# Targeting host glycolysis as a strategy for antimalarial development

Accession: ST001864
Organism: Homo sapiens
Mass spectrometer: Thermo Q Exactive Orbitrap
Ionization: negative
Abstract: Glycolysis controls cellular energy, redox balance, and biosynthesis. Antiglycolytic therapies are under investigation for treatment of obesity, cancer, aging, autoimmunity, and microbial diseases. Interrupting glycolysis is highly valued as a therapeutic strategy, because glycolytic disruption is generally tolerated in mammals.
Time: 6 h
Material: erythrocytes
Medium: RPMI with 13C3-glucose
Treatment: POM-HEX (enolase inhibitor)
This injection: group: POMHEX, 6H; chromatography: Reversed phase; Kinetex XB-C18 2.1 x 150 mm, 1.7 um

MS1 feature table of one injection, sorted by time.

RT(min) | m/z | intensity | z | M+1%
0.08 | 240.081 | 5.8e3 | - | -
0.09 | 104.042 | 5.9e3 | - | -
0.11 | 219.098 | 7.3e3 | - | -
0.11 | 260.103 | 6.1e3 | - | -
0.12 | 143.990 | 7.4e3 | - | -
0.12 | 223.028 | 6.3e3 | - | -
0.13 | 142.974 | 7.7e3 | - | -
0.13 | 207.951 | 5.9e3 | - | -
0.15 | 167.081 | 6.4e3 | - | -
0.17 | 157.010 | 6.3e3 | - | -
0.19 | 118.049 | 6.2e3 | - | -
0.19 | 82.015 | 6.1e3 | - | -
0.19 | 184.035 | 5.8e3 | - | -
0.23 | 176.933 | 8.5e3 | - | -
0.23 | 219.175 | 8.5e3 | - | -
0.23 | 148.039 | 5.5e3 | - | -
0.24 | 90.922 | 7.5e3 | - | -
0.24 | 106.979 | 6.5e3 | - | -
0.25 | 73.039 | 6.8e3 | - | -
0.26 | 152.967 | 7.3e3 | - | -
0.26 | 75.034 | 6.9e3 | - | -
0.26 | 61.988 | 5.5e3 | - | -
0.31 | 157.010 | 8.4e3 | - | -
0.31 | 116.931 | 7.1e3 | - | -
0.31 | 188.030 | 6.9e3 | - | -
0.32 | 149.023 | 7.0e3 | - | -
0.32 | 264.160 | 6.6e3 | - | -
0.32 | 124.002 | 6.3e3 | - | -
0.32 | 88.010 | 5.2e3 | - | -
0.33 | 118.049 | 8.6e3 | - | -
0.33 | 91.930 | 8.6e3 | - | -
0.33 | 141.054 | 7.5e3 | - | -
0.34 | 175.961 | 7.5e3 | - | -
0.34 | 198.051 | 7.3e3 | - | -
0.34 | 86.000 | 6.6e3 | - | -
0.36 | 173.045 | 7.9e3 | - | -
0.36 | 178.050 | 7.1e3 | - | -
0.36 | 131.008 | 6.7e3 | - | -
0.36 | 80.000 | 6.1e3 | - | -
0.37 | 228.204 | 8.1e3 | - | -
0.37 | 116.931 | 8.1e3 | - | -
0.37 | 318.974 | 7.9e3 | - | -
0.37 | 240.081 | 7.5e3 | - | -
0.37 | 205.072 | 7.3e3 | - | -
0.37 | 61.988 | 6.7e3 | - | -
0.37 | 183.040 | 6.2e3 | - | -
0.37 | 108.055 | 6.2e3 | - | -
0.38 | 285.084 | 7.3e3 | - | -
0.38 | 152.042 | 5.8e3 | - | -
0.40 | 168.077 | 8.2e3 | - | -
0.40 | 187.096 | 7.8e3 | - | -
0.40 | 151.013 | 7.4e3 | - | -
0.40 | 201.112 | 7.3e3 | - | -
0.40 | 184.035 | 6.1e3 | - | -
0.41 | 235.961 | 8.4e3 | - | -
0.41 | 208.061 | 8.4e3 | - | -
0.41 | 125.070 | 8.2e3 | - | -
0.41 | 172.957 | 8.0e3 | - | -
0.42 | 119.008 | 7.7e3 | - | -
0.42 | 187.071 | 7.3e3 | - | -
0.42 | 434.265 | 6.8e3 | - | -
0.42 | 238.974 | 6.2e3 | - | -
0.42 | 200.173 | 6.1e3 | - | -
0.44 | 180.049 | 6.5e3 | - | -
0.45 | 61.988 | 6.9e3 | - | -
0.45 | 164.034 | 6.9e3 | - | -
0.45 | 192.077 | 6.2e3 | - | -
0.46 | 137.053 | 7.1e3 | - | -
0.46 | 141.010 | 6.7e3 | - | -
0.48 | 116.919 | 8.2e3 | - | -
0.48 | 264.952 | 6.3e3 | - | -
0.49 | 173.081 | 8.5e3 | - | -
0.49 | 195.076 | 7.5e3 | - | -
0.49 | 80.000 | 6.2e3 | - | -
0.50 | 157.097 | 6.0e3 | - | -
0.52 | 197.092 | 5.7e3 | - | -
0.52 | 101.006 | 5.6e3 | - | -
0.54 | 211.133 | 5.8e3 | - | -
0.56 | 140.081 | 6.0e3 | - | -
0.56 | 130.058 | 5.8e3 | - | -
0.57 | 116.931 | 7.3e3 | - | -
0.57 | 143.008 | 6.9e3 | - | -
0.57 | 131.008 | 6.9e3 | - | -
0.57 | 194.092 | 6.3e3 | - | -
0.58 | 193.061 | 8.1e3 | - | -
0.58 | 209.056 | 7.6e3 | - | -
0.58 | 207.967 | 7.4e3 | - | -
0.58 | 148.039 | 6.7e3 | - | -
0.58 | 157.010 | 6.6e3 | - | -
0.60 | 138.037 | 7.1e3 | - | -
0.60 | 73.039 | 7.1e3 | - | -
0.61 | 285.084 | 8.0e3 | - | -
0.61 | 219.098 | 7.6e3 | - | -
0.61 | 240.081 | 7.5e3 | - | -
0.61 | 239.103 | 7.3e3 | - | -
0.62 | 190.985 | 7.5e3 | - | -
0.62 | 318.974 | 7.0e3 | - | -
0.62 | 107.925 | 5.7e3 | - | -
0.64 | 115.029 | 6.9e3 | - | -
0.64 | 125.023 | 6.8e3 | - | -
0.64 | 260.103 | 6.6e3 | - | -
0.64 | 77.012 | 6.6e3 | - | -
0.65 | 219.077 | 7.9e3 | - | -
0.65 | 210.060 | 7.3e3 | - | -
0.65 | 172.957 | 6.9e3 | - | -
0.65 | 186.051 | 6.1e3 | - | -
0.66 | 85.999 | 8.1e3 | - | -
0.66 | 209.056 | 6.8e3 | - | -
0.66 | 83.049 | 6.0e3 | - | -
0.67 | 173.055 | 6.9e3 | - | -
0.67 | 75.026 | 6.5e3 | - | -
0.67 | 141.054 | 6.4e3 | - | -
0.69 | 113.053 | 6.7e3 | - | -
0.69 | 165.029 | 6.5e3 | - | -
0.69 | 242.220 | 6.2e3 | - | -
0.73 | 183.040 | 7.0e3 | - | -
0.73 | 103.029 | 6.5e3 | - | -
0.73 | 264.160 | 6.3e3 | - | -
0.74 | 143.020 | 7.7e3 | - | -
0.74 | 217.853 | 7.0e3 | - | -
0.74 | 154.995 | 7.0e3 | - | -
0.74 | 167.081 | 7.0e3 | - | -
0.74 | 75.034 | 6.2e3 | - | -
0.75 | 164.034 | 7.7e3 | - | -
0.75 | 88.047 | 6.4e3 | - | -
0.75 | 74.031 | 6.2e3 | - | -
0.75 | 168.065 | 5.8e3 | - | -
0.77 | 219.175 | 7.7e3 | - | -
0.77 | 225.087 | 7.6e3 | - | -
0.77 | 130.094 | 6.4e3 | - | -
0.77 | 130.057 | 6.4e3 | - | -
0.78 | 125.927 | 8.1e3 | - | -
0.78 | 116.919 | 8.0e3 | - | -
0.78 | 151.061 | 7.0e3 | - | -
0.78 | 108.055 | 6.1e3 | - | -
0.78 | 60.007 | 5.4e3 | - | -
0.79 | 121.050 | 6.9e3 | - | -
0.81 | 134.023 | 7.1e3 | - | -
0.81 | 202.025 | 7.0e3 | - | -
0.81 | 305.023 | 6.7e3 | - | -
0.82 | 106.979 | 7.3e3 | - | -
0.86 | 152.967 | 5.9e3 | - | -
0.87 | 142.974 | 6.1e3 | - | -
0.87 | 218.958 | 5.8e3 | - | -
0.89 | 111.007 | 7.7e3 | - | -
0.89 | 69.009 | 7.0e3 | - | -
0.89 | 180.049 | 6.8e3 | - | -
0.89 | 123.030 | 6.7e3 | - | -
0.89 | 116.931 | 6.6e3 | - | -
0.89 | 167.081 | 5.7e3 | - | -
0.89 | 113.053 | 5.6e3 | - | -
0.89 | 192.077 | 5.5e3 | - | -
0.90 | 200.173 | 8.6e3 | - | -
0.90 | 369.924 | 8.6e3 | - | -
0.90 | 173.056 | 7.6e3 | - | -
0.90 | 211.133 | 7.4e3 | - | -
0.90 | 260.132 | 6.4e3 | - | -
0.91 | 102.062 | 7.5e3 | - | -
0.91 | 184.035 | 5.8e3 | - | -
0.93 | 80.000 | 7.6e3 | - | -
0.93 | 123.044 | 6.7e3 | - | -
0.93 | 207.967 | 6.0e3 | - | -
0.94 | 275.966 | 8.5e3 | - | -
0.94 | 155.106 | 8.1e3 | - | -
0.94 | 178.050 | 7.9e3 | - | -
0.94 | 170.027 | 7.8e3 | - | -
0.94 | 143.081 | 7.5e3 | - | -
0.94 | 63.991 | 6.2e3 | - | -
0.95 | 101.005 | 7.3e3 | - | -
0.95 | 260.103 | 6.7e3 | - | -
0.95 | 151.013 | 5.3e3 | - | -
0.97 | 219.098 | 7.3e3 | - | -
0.97 | 428.873 | 5.9e3 | - | -
0.98 | 143.990 | 8.3e3 | - | -
0.98 | 183.040 | 7.2e3 | - | -
0.98 | 125.927 | 7.1e3 | - | -
0.99 | 115.029 | 7.3e3 | - | -
0.99 | 159.065 | 7.2e3 | - | -
1.01 | 119.008 | 8.4e3 | - | -
1.01 | 91.930 | 8.0e3 | - | -
1.02 | 190.985 | 7.5e3 | - | -
1.02 | 305.023 | 6.8e3 | - | -
1.02 | 167.056 | 6.4e3 | - | -
1.03 | 127.075 | 8.5e3 | - | -
1.03 | 187.071 | 7.4e3 | - | -
1.03 | 85.999 | 7.3e3 | - | -
1.03 | 144.040 | 6.4e3 | - | -
1.03 | 165.029 | 5.4e3 | - | -
1.05 | 115.021 | 7.4e3 | - | -
1.05 | 131.008 | 6.9e3 | - | -
1.06 | 155.070 | 8.3e3 | - | -
1.06 | 137.053 | 7.7e3 | - | -
1.06 | 172.957 | 7.5e3 | - | -
1.06 | 237.062 | 6.0e3 | - | -
1.58 | 88.010 | 7.2e3 | - | -
1.60 | 162.066 | 8.3e3 | - | -
1.60 | 111.007 | 8.3e3 | - | -
1.60 | 228.204 | 7.5e3 | - | -
1.61 | 127.075 | 8.2e3 | - | -
1.63 | 169.024 | 8.0e3 | - | -
1.66 | 141.091 | 8.5e3 | - | -
1.67 | 118.968 | 7.4e3 | - | -
1.67 | 147.044 | 7.0e3 | - | -
1.69 | 194.988 | 8.6e3 | - | -
1.70 | 173.081 | 8.3e3 | - | -
1.70 | 151.061 | 7.3e3 | - | -
1.70 | 157.010 | 7.2e3 | - | -
1.71 | 155.070 | 6.8e3 | - | -
1.73 | 143.914 | 7.7e3 | - | -
1.73 | 152.070 | 7.6e3 | - | -
1.73 | 161.063 | 7.3e3 | - | -
1.74 | 103.029 | 8.1e3 | - | -
1.74 | 393.962 | 6.8e3 | - | -
1.75 | 115.021 | 7.2e3 | - | -
1.75 | 119.008 | 6.1e3 | - | -
1.77 | 219.175 | 7.3e3 | - | -
1.77 | 141.010 | 7.1e3 | - | -
1.77 | 167.056 | 6.7e3 | - | -
1.77 | 168.029 | 6.7e3 | - | -
1.78 | 135.055 | 6.3e3 | - | -
1.81 | 190.985 | 6.4e3 | - | -
1.82 | 138.037 | 7.1e3 | - | -
1.82 | 180.049 | 6.8e3 | - | -
1.83 | 97.028 | 8.5e3 | - | -
1.83 | 124.998 | 8.5e3 | - | -
1.85 | 121.050 | 7.3e3 | - | -
1.85 | 209.057 | 7.0e3 | - | -
1.86 | 116.042 | 7.8e3 | - | -
1.86 | 61.988 | 7.7e3 | - | -
1.87 | 109.022 | 7.7e3 | - | -
1.89 | 127.075 | 7.3e3 | - | -
1.91 | 100.984 | 7.9e3 | - | -
1.94 | 338.060 | 8.4e3 | - | -
1.94 | 125.070 | 7.5e3 | - | -
1.95 | 123.044 | 7.5e3 | - | -
1.95 | 165.029 | 6.2e3 | - | -
1.95 | 197.092 | 5.8e3 | - | -
1.97 | 172.097 | 7.1e3 | - | -
1.98 | 88.047 | 8.3e3 | - | -
1.99 | 118.968 | 6.4e3 | - | -
2.01 | 115.002 | 8.2e3 | - | -
2.01 | 169.122 | 7.4e3 | - | -
2.01 | 88.010 | 6.0e3 | - | -
2.02 | 224.103 | 8.6e3 | - | -
2.02 | 87.035 | 7.6e3 | - | -
2.02 | 185.081 | 7.5e3 | - | -
2.02 | 107.016 | 7.5e3 | - | -
2.02 | 152.070 | 7.2e3 | - | -
2.02 | 109.022 | 6.9e3 | - | -
2.02 | 235.961 | 6.5e3 | - | -
2.02 | 150.947 | 6.1e3 | - | -
2.04 | 211.133 | 7.0e3 | - | -
2.06 | 219.098 | 7.2e3 | - | -
2.06 | 85.999 | 7.2e3 | - | -
2.06 | 143.081 | 6.4e3 | - | -
2.08 | 215.041 | 7.9e3 | - | -
2.08 | 195.051 | 7.1e3 | - | -
2.08 | 190.985 | 7.0e3 | - | -
2.09 | 118.049 | 7.9e3 | - | -
2.09 | 125.023 | 7.3e3 | - | -
2.09 | 171.065 | 6.4e3 | - | -
2.10 | 157.969 | 5.9e3 | - | -
2.12 | 213.925 | 6.6e3 | - | -
2.13 | 200.173 | 7.1e3 | - | -
2.14 | 172.097 | 7.2e3 | - | -
2.14 | 157.097 | 6.0e3 | - | -
2.15 | 178.043 | 7.9e3 | - | -
2.15 | 151.061 | 7.1e3 | - | -
2.17 | 142.013 | 7.0e3 | - | -
2.17 | 115.002 | 6.1e3 | - | -
2.17 | 107.015 | 5.8e3 | - | -
2.18 | 99.055 | 5.5e3 | - | -
2.20 | 117.995 | 8.1e3 | - | -
2.20 | 125.927 | 7.4e3 | - | -
2.20 | 168.076 | 6.8e3 | - | -
2.21 | 434.265 | 7.4e3 | - | -
2.21 | 94.039 | 6.5e3 | - | -
2.22 | 131.008 | 6.8e3 | - | -
2.24 | 147.967 | 7.9e3 | - | -
2.24 | 150.987 | 6.5e3 | - | -
2.24 | 123.043 | 6.2e3 | - | -
2.25 | 106.917 | 7.7e3 | - | -
2.25 | 341.031 | 7.5e3 | - | -
2.25 | 125.070 | 6.9e3 | - | -
2.28 | 118.950 | 6.9e3 | - | -
2.28 | 130.094 | 6.7e3 | - | -
2.29 | 159.065 | 6.9e3 | - | -
2.29 | 200.172 | 6.6e3 | - | -
2.29 | 250.144 | 6.6e3 | - | -
2.30 | 172.096 | 7.5e3 | - | -
2.30 | 80.000 | 7.4e3 | - | -
2.30 | 219.174 | 7.4e3 | - | -
2.30 | 184.035 | 7.2e3 | - | -
2.30 | 193.035 | 6.7e3 | - | -
2.30 | 118.931 | 6.6e3 | - | -
2.30 | 91.930 | 6.2e3 | - | -
2.30 | 77.012 | 6.0e3 | - | -
2.32 | 89.924 | 6.6e3 | - | -
2.32 | 116.931 | 6.2e3 | - | -
2.33 | 180.049 | 7.3e3 | - | -
2.33 | 151.061 | 6.5e3 | - | -
2.34 | 178.050 | 7.9e3 | - | -
2.34 | 193.061 | 7.1e3 | - | -
2.36 | 328.058 | 8.3e3 | - | -
2.37 | 169.122 | 7.8e3 | - | -
2.37 | 167.056 | 7.1e3 | - | -
2.38 | 171.065 | 6.7e3 | - | -
2.38 | 370.922 | 6.3e3 | - | -
2.40 | 148.039 | 6.2e3 | - | -
2.41 | 91.930 | 7.8e3 | - | -
2.41 | 125.023 | 7.8e3 | - | -
2.42 | 187.071 | 6.8e3 | - | -
2.44 | 116.919 | 8.2e3 | - | -
2.44 | 87.034 | 5.5e3 | - | -
2.45 | 143.008 | 6.2e3 | - | -
2.46 | 121.050 | 8.1e3 | - | -
2.46 | 106.917 | 7.4e3 | - | -
2.46 | 168.029 | 5.7e3 | - | -
2.49 | 75.026 | 8.6e3 | - | -
2.49 | 142.013 | 7.7e3 | - | -
2.49 | 149.023 | 7.3e3 | - | -
2.49 | 225.087 | 6.3e3 | - | -
2.49 | 151.013 | 6.0e3 | - | -
2.51 | 151.061 | 8.2e3 | - | -
2.51 | 204.063 | 8.0e3 | - | -
2.51 | 94.039 | 6.5e3 | - | -
2.51 | 118.968 | 5.4e3 | - | -
2.52 | 145.050 | 8.4e3 | - | -
2.52 | 250.144 | 6.6e3 | - | -
2.52 | 125.070 | 6.3e3 | - | -
2.53 | 152.967 | 7.2e3 | - | -
2.53 | 434.265 | 6.8e3 | - | -
2.53 | 118.049 | 6.3e3 | - | -
2.53 | 173.055 | 6.2e3 | - | -
2.54 | 192.077 | 7.5e3 | - | -
2.54 | 211.133 | 6.9e3 | - | -
2.54 | 186.051 | 5.6e3 | - | -
2.56 | 210.920 | 8.5e3 | - | -
2.56 | 111.007 | 8.0e3 | - | -
2.56 | 209.056 | 7.7e3 | - | -
2.56 | 127.997 | 7.2e3 | - | -
2.56 | 138.037 | 6.5e3 | - | -
2.56 | 77.012 | 6.3e3 | - | -
2.56 | 209.067 | 5.6e3 | - | -
2.57 | 123.043 | 7.7e3 | - | -
2.58 | 168.065 | 6.6e3 | - | -
2.58 | 74.031 | 6.2e3 | - | -
2.60 | 242.220 | 5.7e3 | - | -
2.63 | 125.927 | 6.3e3 | - | -
2.63 | 267.065 | 6.3e3 | - | -
2.64 | 185.080 | 7.6e3 | - | -
2.64 | 172.096 | 7.2e3 | - | -
2.65 | 237.972 | 8.2e3 | - | -
2.65 | 88.010 | 7.6e3 | - | -
2.65 | 223.082 | 6.1e3 | - | -
2.67 | 254.958 | 5.4e3 | - | -
2.68 | 160.060 | 6.5e3 | - | -
2.69 | 198.051 | 6.9e3 | - | -
2.69 | 131.008 | 6.0e3 | - | -
2.72 | 118.950 | 5.7e3 | - | -
2.73 | 155.070 | 8.1e3 | - | -
2.73 | 193.035 | 7.9e3 | - | -
2.73 | 157.010 | 7.1e3 | - | -
2.75 | 144.040 | 8.2e3 | - | -
2.75 | 91.930 | 7.3e3 | - | -
2.75 | 369.924 | 7.1e3 | - | -
2.75 | 151.061 | 7.0e3 | - | -
2.75 | 143.008 | 6.7e3 | - | -
2.75 | 80.000 | 6.5e3 | - | -
2.75 | 142.013 | 6.0e3 | - | -
2.75 | 260.103 | 5.4e3 | - | -
2.76 | 75.034 | 7.0e3 | - | -
2.76 | 219.006 | 6.6e3 | - | -
2.76 | 119.945 | 5.9e3 | - | -
2.77 | 85.999 | 7.3e3 | - | -
2.77 | 190.985 | 6.5e3 | - | -
2.77 | 69.009 | 6.2e3 | - | -
2.77 | 275.965 | 6.1e3 | - | -
2.77 | 141.054 | 6.0e3 | - | -
2.77 | 101.006 | 5.3e3 | - | -
2.79 | 183.003 | 7.0e3 | - | -
2.79 | 197.092 | 6.9e3 | - | -
2.79 | 133.013 | 6.1e3 | - | -
2.80 | 180.049 | 8.3e3 | - | -
2.80 | 138.037 | 6.3e3 | - | -
2.81 | 87.034 | 6.7e3 | - | -
2.81 | 154.995 | 5.6e3 | - | -
2.84 | 164.034 | 8.4e3 | - | -
2.87 | 192.077 | 5.8e3 | - | -
2.87 | 124.002 | 5.0e3 | - | -
2.88 | 108.055 | 5.9e3 | - | -
2.90 | 207.951 | 5.2e3 | - | -
2.91 | 237.972 | 8.1e3 | - | -
2.94 | 107.015 | 8.3e3 | - | -
2.94 | 143.081 | 6.1e3 | - | -
2.94 | 125.023 | 6.0e3 | - | -
2.94 | 303.960 | 5.3e3 | - | -
